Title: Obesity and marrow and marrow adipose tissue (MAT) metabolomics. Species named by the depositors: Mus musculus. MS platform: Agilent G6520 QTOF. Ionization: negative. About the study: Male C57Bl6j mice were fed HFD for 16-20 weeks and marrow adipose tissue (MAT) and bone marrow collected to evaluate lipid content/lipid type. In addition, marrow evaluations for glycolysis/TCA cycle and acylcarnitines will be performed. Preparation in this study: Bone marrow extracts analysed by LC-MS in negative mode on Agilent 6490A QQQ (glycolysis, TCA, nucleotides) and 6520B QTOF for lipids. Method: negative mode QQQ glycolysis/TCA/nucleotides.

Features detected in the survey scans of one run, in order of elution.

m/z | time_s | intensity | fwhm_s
136.025 | 1041 | 7.3e2 | 10
314.054 | 1041 | 6.1e2 | 23
235.992 | 1041 | 6.0e2 | 7
663.346 | 1041 | 5.0e2 | 14
617.348 | 1041 | 3.2e2 | 13
318.977 | 1042 | 4.3e2 | 7
490.286 | 1043 | 8.4e2 | 9
176.045 | 1043 | 6.0e2 | 19
499.277 | 1043 | 5.9e2 | 12
416.268 | 1043 | 4.4e2 | 10
155.946 | 1043 | 4.1e2 | 15
546.319 | 1044 | 4.2e2 | 18
198.956 | 1045 | 8.6e2 | 128
446.238 | 1045 | 6.0e2 | 8
390.256 | 1045 | 4.4e2 | 9
227.201 | 1045 | 4.3e2 | 35
502.268 | 1046 | 5.2e2 | 31
272.884 | 1046 | 4.9e2 | 9
447.264 | 1046 | 4.1e2 | 11
699.352 | 1046 | 3.3e2 | 4
696.147 | 1047 | 8.6e2 | 7
529.293 | 1047 | 7.9e2 | 29
330.920 | 1047 | 7.5e2 | 18
505.288 | 1047 | 5.7e2 | 10
491.276 | 1047 | 4.9e2 | 7
345.088 | 1047 | 4.3e2 | 11
435.286 | 1047 | 2.7e2 | 10
352.860 | 1048 | 7.4e2 | 26
419.216 | 1048 | 5.3e2 | 29
290.907 | 1048 | 5.3e2 | 15
274.050 | 1048 | 4.2e2 | 8
418.232 | 1049 | 5.7e2 | 11
531.300 | 1049 | 4.3e2 | 20
313.909 | 1049 | 4.1e2 | 19
473.268 | 1050 | 6.1e2 | 26
235.922 | 1050 | 4.0e2 | 8
458.224 | 1050 | 3.8e2 | 9
136.889 | 1050 | 3.1e2 | 8
446.243 | 1051 | 5.4e2 | 14
259.922 | 1051 | 4.3e2 | 10
